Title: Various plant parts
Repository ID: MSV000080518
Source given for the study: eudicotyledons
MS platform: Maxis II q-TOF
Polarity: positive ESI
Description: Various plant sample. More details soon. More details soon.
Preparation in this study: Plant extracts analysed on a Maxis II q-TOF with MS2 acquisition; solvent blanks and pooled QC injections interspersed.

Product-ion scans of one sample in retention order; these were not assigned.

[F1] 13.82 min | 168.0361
80.0522,8%
83.8651,11%
89.0619,11%
109.0003,15%
109.0742,8%
125.0877,27%
126.0658,27%
126.1224,7%
127.0909,7%
128.0473,10%
150.0606,14%
150.0982,9%
151.0111,100%
151.0944,21%
151.1228,10%
152.0822,7%
168.0347,55%

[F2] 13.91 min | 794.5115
83.0508,11%
265.1565,6%
275.1424,4%
293.1530,100%
294.1553,18%
311.1625,17%
381.2064,10%
393.2040,36%
394.2085,9%
411.2168,4%

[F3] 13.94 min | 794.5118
83.0512,14%
265.1560,6%
275.1415,7%
293.1526,100%
294.1556,25%
295.1636,5%
311.1635,16%
312.1646,4%
381.2045,11%
393.2047,35%
394.2093,10%
411.2137,5%

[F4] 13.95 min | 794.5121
83.0517,13%
265.1570,6%
275.1406,6%
293.1522,100%
294.1552,20%
311.1640,17%
381.2053,9%
393.2058,35%
394.2070,9%
411.2133,6%

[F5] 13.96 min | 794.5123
83.0513,12%
265.1576,6%
275.1423,5%
293.1526,100%
294.1552,21%
311.1628,17%
381.2055,9%
393.2056,37%
394.2067,10%
411.2145,6%

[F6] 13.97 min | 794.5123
83.0513,12%
265.1582,5%
275.1411,5%
293.1533,100%
294.1565,23%
311.1635,18%
381.2054,8%
393.2058,40%
394.2073,9%
411.2184,6%

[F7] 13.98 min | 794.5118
83.0513,9%
265.1582,4%
275.1440,8%
293.1525,100%
294.1562,22%
311.1634,14%
381.2083,9%
393.2050,38%
394.2089,10%

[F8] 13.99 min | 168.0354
81.0694,7%
108.0549,10%
109.0020,7%
109.0767,4%
110.0754,6%
125.0847,5%
126.0916,7%
133.0854,5%
140.0774,5%
149.0727,4%
150.0622,8%
151.0115,100%
151.1039,17%
152.0214,6%
152.1035,8%

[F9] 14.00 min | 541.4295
121.0662,4%
123.1163,7%
133.0986,4%
137.1309,6%
147.1164,5%
149.1343,12%
161.1355,7%
173.1329,5%
175.1464,8%
177.1602,6%
191.1429,6%
191.1782,10%
193.1611,6%
203.1804,7%
229.1956,5%
231.2097,12%
395.3642,7%
423.3608,100%
424.3642,19%
483.3843,6%
484.3810,5%
507.3755,10%
541.4362,8%

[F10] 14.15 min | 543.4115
95.0842,5%
107.0854,6%
109.0642,6%
109.1000,6%
123.1192,5%
149.1319,5%
165.0897,12%
175.1460,5%
217.1949,5%
263.1630,13%
281.2233,5%
405.3491,13%
415.3566,5%
423.3607,9%
465.3711,26%
466.3758,9%
483.3822,100%
483.4449,5%
484.3829,36%
485.3872,7%
505.3673,5%
523.3717,5%

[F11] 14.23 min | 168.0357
82.0313,11%
84.0455,7%
89.0660,17%
108.9955,8%
109.0411,10%
109.0651,17%
109.0806,8%
124.0926,10%
125.0861,26%
134.1374,6%
141.0504,8%
148.8152,4%
149.0602,9%
150.0667,29%
150.0910,8%
151.0105,100%
151.0958,12%
168.0354,82%

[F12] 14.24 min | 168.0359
86.0601,7%
108.9976,8%
109.0640,7%
109.0785,5%
123.0890,12%
124.0879,13%
125.0871,17%
125.1245,7%
126.0798,20%
127.1023,7%
138.9196,5%
139.1095,5%
141.0575,9%
150.0721,25%
151.0114,100%
151.0971,19%
168.0357,54%

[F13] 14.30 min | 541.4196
109.1011,5%
147.1173,31%
148.1201,4%
149.1319,9%
161.1326,12%
163.1479,14%
173.1316,5%
175.1482,18%
177.1632,7%
207.2106,9%
383.3667,38%
384.3716,14%
411.3618,100%
412.3642,34%
413.3668,4%
429.3729,21%
430.3737,5%

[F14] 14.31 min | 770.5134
83.0513,13%
265.1573,8%
275.1420,7%
293.1532,100%
294.1562,21%
311.1640,18%
312.1674,5%
381.2039,8%
393.2066,34%
394.2090,8%
408.2369,5%
411.2147,7%

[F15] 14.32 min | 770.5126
83.0512,11%
265.1594,5%
275.1416,7%
293.1532,100%
294.1560,19%
311.1635,17%
352.1757,4%
381.2044,9%
393.2056,36%
394.2074,8%
408.2377,7%
411.2169,6%

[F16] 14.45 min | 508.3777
507.3801,100%
508.3828,42%

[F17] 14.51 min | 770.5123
83.0513,12%
265.1572,6%
275.1418,7%
293.1528,100%
294.1557,24%
311.1619,17%
381.2049,9%
393.2048,35%
394.2072,9%
411.2155,6%

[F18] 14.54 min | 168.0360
79.1035,6%
82.0258,17%
89.0562,4%
90.9002,9%
97.0756,11%
106.0745,10%
108.9973,6%
109.0679,9%
125.0852,38%
126.1045,10%
132.0846,11%
149.0915,8%
150.0567,13%
150.0737,21%
151.0100,100%
151.0388,15%
151.0713,5%
151.0908,25%
151.1192,7%

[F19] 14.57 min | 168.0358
85.0800,7%
98.0713,6%
124.0948,4%
125.0788,13%
125.0981,26%
127.0731,7%
139.1070,7%
140.0817,7%
149.1014,6%
150.0690,15%
150.1007,5%
151.0136,100%
151.0374,5%
151.0642,5%
151.0960,58%
152.0896,7%
152.1068,6%
168.0352,43%

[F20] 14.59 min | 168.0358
82.0239,6%
89.0655,10%
97.0834,8%
109.0637,8%
109.0829,12%
109.9706,8%
122.0701,8%
125.0870,32%
126.0642,6%
140.1120,9%
149.1302,6%
150.0443,7%
150.0675,12%
150.0955,8%
151.0087,100%
151.0614,6%
151.0785,12%
151.0947,13%
168.0375,24%

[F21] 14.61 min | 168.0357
82.0672,5%
85.0395,5%
100.0733,5%
105.0737,7%
108.0530,4%
109.0014,17%
109.0367,5%
109.0803,6%
123.0869,8%
124.0909,14%
125.0888,20%
125.9505,5%
126.0643,7%
150.0646,13%
151.0103,100%
151.0697,14%
151.0908,5%
152.0142,11%
168.0370,53%

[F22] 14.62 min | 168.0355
82.0258,7%
107.0656,9%
107.0923,9%
109.0101,19%
110.0583,9%
113.1049,6%
123.0847,10%
123.1112,8%
124.0880,22%
125.0762,20%
125.0906,26%
126.0531,7%
126.0933,6%
130.1250,9%
150.0664,13%
151.0112,100%
151.1104,9%
168.0365,69%

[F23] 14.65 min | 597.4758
192.1365,9%
236.1268,4%
262.1063,20%
263.1070,4%
264.1211,100%
265.1237,16%
280.1143,13%
282.1311,50%
283.1365,5%
336.1795,10%
338.1944,26%
339.1989,5%
394.2558,5%
441.3714,19%
442.3748,8%

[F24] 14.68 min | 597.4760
95.0850,4%
190.1229,5%
192.1366,11%
262.1045,10%
263.1101,5%
264.1218,100%
265.1255,16%
280.1199,6%
282.1306,34%
283.1338,6%
336.1771,5%
338.1929,42%
339.1974,6%
394.2564,5%
441.3716,11%

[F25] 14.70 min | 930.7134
259.1680,4%
259.2040,6%
277.2131,5%
714.6389,25%
715.6387,11%
732.6486,100%
733.6529,45%
734.6547,9%
750.6594,30%
751.6628,15%
894.7022,57%
895.7061,30%
896.7134,7%

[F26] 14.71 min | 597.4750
190.1208,5%
191.1790,4%
192.1379,10%
236.1252,4%
264.1222,100%
265.1263,18%
282.1317,43%
283.1351,6%
338.1953,37%
339.1955,8%
441.3713,14%
442.3740,5%

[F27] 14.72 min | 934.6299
219.1739,8%
259.1687,17%
415.1759,14%
471.2386,23%
472.2402,6%
527.3002,51%
528.3033,15%
581.2365,14%
582.2416,5%
583.3624,12%
619.2895,5%
637.3010,33%
638.3039,12%
639.4240,9%
675.3531,8%
693.3635,60%
694.3674,24%
731.4189,15%
732.4188,8%
733.6519,7%
734.6570,5%
749.4267,93%
750.4288,43%
751.4310,9%
805.4874,28%
806.4916,15%
861.5495,8%
934.6395,100%

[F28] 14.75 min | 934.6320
219.1738,4%
259.1684,3%
415.1751,9%
471.2381,13%
472.2401,4%
527.3003,27%
528.3047,9%
581.2383,10%
582.2415,3%
583.3635,7%
619.2905,3%
637.3009,21%
638.3030,8%
639.4253,6%
675.3541,6%
693.3640,35%
694.3671,14%
695.3698,3%
731.4157,9%
732.4175,5%
749.4272,57%
750.4299,26%
751.4307,5%
805.4874,16%
806.4913,9%
861.5492,5%
862.5517,3%
934.6420,100%

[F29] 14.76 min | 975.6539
107.0474,1%
147.1146,1%
161.0936,1%
161.1365,1%
205.1184,6%
261.1821,1%
261.2523,1%
293.1156,2%
351.2120,1%
382.4166,1%
459.1891,1%
471.3847,1%
527.3028,1%
581.2303,1%
637.3076,1%
663.3251,1%
718.3679,1%
719.3482,1%
749.4301,1%
775.3966,1%
775.6692,1%
792.6667,2%
793.6744,3%
794.6765,1%
806.5091,1%
815.6733,1%
974.1405,1%
975.6665,100%

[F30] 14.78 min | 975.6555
109.0640,1%
117.0908,1%
143.1086,1%
205.1225,4%
208.1080,1%
219.1736,1%
224.1162,1%
279.0935,1%
293.1135,1%
459.1819,1%
471.3821,1%
485.3787,1%
488.4015,1%
500.4060,1%
609.3589,1%
624.5266,1%
638.2896,1%
663.2996,1%
693.3751,1%
719.3533,2%
774.4271,1%
775.4285,1%
792.7079,1%
793.6669,2%
794.6946,1%
816.7917,1%
831.4773,1%
975.6633,100%

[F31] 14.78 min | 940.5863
416.1755,2%
418.1792,2%
471.3812,2%
472.2399,2%
473.2428,3%
528.3044,6%
529.3062,6%
530.3076,4%
582.2396,2%
583.2396,2%
621.2898,1%
639.2982,3%
640.3088,3%
677.3627,2%
694.3662,2%
695.3711,5%
696.3742,7%
697.3730,2%
734.4232,3%
750.4288,2%
751.4391,8%
752.4406,10%
753.4470,4%
808.4961,4%
809.4901,1%
937.6525,14%
938.6518,8%
940.5975,100%

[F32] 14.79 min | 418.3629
81.0724,14%
95.0879,24%
107.0845,14%
109.0996,22%
121.1012,18%
123.1203,30%
135.1153,28%
137.1306,18%
149.0221,100%
149.1316,37%
150.0287,9%
161.1319,15%
163.1476,22%
175.1497,20%
177.1616,13%
189.1647,32%
190.1611,10%
191.1771,28%
203.1771,16%
205.1924,12%
217.1931,40%
229.1945,12%
231.2059,14%
257.2284,13%
259.2423,14%
271.2381,17%
341.3191,37%
342.3280,14%

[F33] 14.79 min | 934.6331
219.1740,6%
415.1744,14%
471.2371,20%
472.2383,5%
527.3007,47%
528.3038,13%
581.2372,16%
582.2395,4%
583.3622,10%
619.2896,4%
637.3010,32%
638.3022,11%
639.4235,9%
675.3513,8%
693.3630,57%
694.3675,22%
695.3671,5%
731.4135,15%
732.4192,6%
749.4251,83%
750.4287,39%
751.4305,8%
787.4764,4%
805.4880,27%
806.4896,13%
861.5508,7%
862.5513,5%
934.6391,100%

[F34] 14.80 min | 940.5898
219.1681,1%
471.3832,2%
528.2993,1%
529.3050,1%
587.4035,1%
640.3203,1%
678.3558,1%
694.3610,1%
696.3721,3%
733.4305,1%
734.4312,1%
751.4299,1%
752.4205,2%
753.4335,2%
760.6537,1%
761.6869,1%
808.4977,2%
937.6416,5%
938.6511,3%
940.5961,100%

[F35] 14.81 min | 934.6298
219.1724,5%
415.1728,12%
471.2366,19%
472.2416,4%
527.2985,44%
528.3027,14%
581.2386,14%
582.2407,4%
583.3635,9%
584.3552,4%
637.3006,28%
638.3071,11%
639.4232,10%
675.3494,7%
676.3520,4%
693.3629,53%
694.3665,20%
695.3716,4%
731.4115,12%
732.4074,5%
749.4250,82%
750.4291,39%
751.4227,7%
805.4871,29%
806.4869,10%
861.5449,8%
862.5491,4%
934.6379,100%

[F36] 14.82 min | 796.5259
83.0513,12%
265.1555,5%
275.1431,7%
293.1523,100%
294.1542,24%
311.1626,17%
381.2020,8%
393.2057,35%
394.2077,9%
411.2151,5%

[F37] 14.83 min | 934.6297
219.1769,5%
259.1606,8%
415.1661,8%
463.3539,5%
471.2329,21%
472.2316,5%
527.2978,41%
528.3007,17%
581.2432,11%
583.3661,8%
637.3074,22%
639.4162,5%
675.3574,7%
693.3667,47%
694.3721,11%
695.3677,6%
731.4232,17%
732.4272,10%
749.4250,85%
749.5351,7%
750.4169,36%
772.6105,13%
805.4974,17%
806.4951,13%
861.5523,7%
862.5637,6%
899.5995,6%
934.6315,100%

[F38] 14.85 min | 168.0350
106.0645,5%
109.0019,16%
124.0861,6%
124.1060,5%
125.0902,21%
141.0623,5%
150.0602,15%
151.0111,100%
151.0963,32%
151.1181,4%
168.0383,38%

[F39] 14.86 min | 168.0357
82.0656,7%
83.0716,6%
107.9728,7%
109.0009,11%
109.0620,6%
123.0796,12%
124.0896,11%
125.0908,41%
140.0771,4%
150.0643,5%
151.0119,100%
151.0938,17%
152.0825,5%
168.0349,28%

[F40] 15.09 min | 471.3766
95.0890,9%
107.0881,9%
159.1189,14%
163.1468,7%
175.1498,7%
187.1445,7%
189.1600,6%
191.1758,7%
193.1955,8%
205.1923,21%
215.1748,6%
217.1917,8%
219.2065,8%
241.1962,20%
271.2426,8%
285.1816,6%
301.2136,21%
302.2220,6%
343.2983,14%
393.3531,39%
394.3525,14%
411.3624,28%
412.3646,11%
423.3551,8%
453.3734,100%
454.3756,35%
469.3256,36%
469.4033,31%

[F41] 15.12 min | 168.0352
70.0679,7%
83.0642,11%
85.0396,5%
108.8895,9%
108.9995,7%
109.0430,9%
123.0627,7%
124.1013,6%
125.0861,31%
125.0896,39%
126.0777,6%
127.0976,5%
137.0514,4%
138.0702,7%
150.0641,20%
151.0103,100%
151.0924,16%
152.0159,6%
152.0576,5%
152.0783,12%
168.0363,63%

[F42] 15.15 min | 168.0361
109.0021,20%
109.0762,17%
110.0604,8%
124.0848,11%
125.0841,18%
126.0777,5%
133.0642,8%
133.0826,6%
142.1642,9%
150.0645,15%
151.0107,100%
151.0603,13%
151.0835,8%
152.0674,8%
168.0389,51%

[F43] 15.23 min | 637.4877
109.1026,20%
123.1132,15%
149.1344,27%
161.0999,21%
168.0387,21%
173.1374,20%
191.1820,16%
201.1593,14%
395.3813,15%
397.3399,14%
407.3647,25%
425.3757,15%
437.3419,16%
441.3666,22%
442.3771,16%
477.3411,15%
503.3489,100%
504.3484,82%
559.3656,20%
560.3804,22%
575.4010,14%
577.4009,24%
578.3843,14%
594.4159,14%
601.4951,22%
602.4904,16%
635.4235,31%
635.4650,18%

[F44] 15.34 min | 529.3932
135.1147,7%
149.1322,5%
175.1469,11%
177.1615,8%
187.1484,5%
189.1616,7%
191.1806,6%
195.0636,6%
203.1413,9%
205.1545,11%
215.1821,7%
233.1919,8%
263.1627,12%
271.1532,5%
295.1710,8%
301.2509,60%
302.2505,16%
391.3408,11%
409.3446,100%
409.4059,5%
410.3515,28%
469.3326,84%
469.3548,74%
470.3288,18%
470.3732,21%
509.3540,13%
529.3983,14%

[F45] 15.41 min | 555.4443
93.0697,18%
107.0879,26%
109.0669,16%
109.1010,23%
121.0654,100%
121.1018,51%
123.1159,20%
135.1160,19%
149.0985,24%
167.1079,30%
173.1293,21%
177.1605,24%
203.1727,17%
205.1937,17%
215.1785,30%
217.1939,15%
385.3488,21%
407.3279,14%
407.3650,16%
408.3668,21%
409.3439,22%
409.3808,16%
418.3746,17%
423.3608,18%
493.3709,21%
494.3669,14%
497.3801,22%
555.4481,23%

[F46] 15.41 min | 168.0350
89.0622,13%
108.0410,8%
109.0019,15%
109.0620,10%
109.0766,13%
110.0795,14%
111.0954,12%
122.0640,14%
123.0787,22%
125.0878,63%
126.0672,24%
127.0397,16%
127.0916,19%
133.0842,15%
139.0979,11%
142.0557,14%
150.0700,32%
151.0120,100%
151.0645,10%
151.0961,44%
151.1305,13%
152.1008,21%
154.1364,13%

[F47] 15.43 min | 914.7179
734.6635,19%
735.6686,9%
752.6763,100%
753.6800,48%
754.6821,11%
914.7308,12%

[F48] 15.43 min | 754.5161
83.0509,23%
183.1179,4%
191.1447,5%
267.1746,7%
277.1568,84%
278.1602,16%
279.1911,11%
295.1682,100%
296.1724,20%
297.1532,5%
313.1805,19%
365.2108,13%
366.2132,4%
377.2101,10%
378.2114,5%
383.2194,41%
384.2245,13%
395.2203,34%
396.2239,5%
531.3840,4%

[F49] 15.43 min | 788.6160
109.0997,4%
211.0457,9%
219.1735,9%
273.1480,6%
293.1539,10%
395.3636,6%
608.5561,19%
609.5657,10%
609.6127,4%
626.5720,100%
627.5699,40%
628.5652,6%

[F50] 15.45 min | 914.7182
734.6608,16%
735.6645,6%
750.6541,16%
751.6589,7%
752.6744,100%
753.6791,43%
754.6766,9%
914.7232,11%

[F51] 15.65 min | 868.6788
117.0915,7%
175.1312,6%
688.6232,19%
689.6297,9%
706.6346,100%
707.6361,46%
708.6408,7%
868.6863,9%
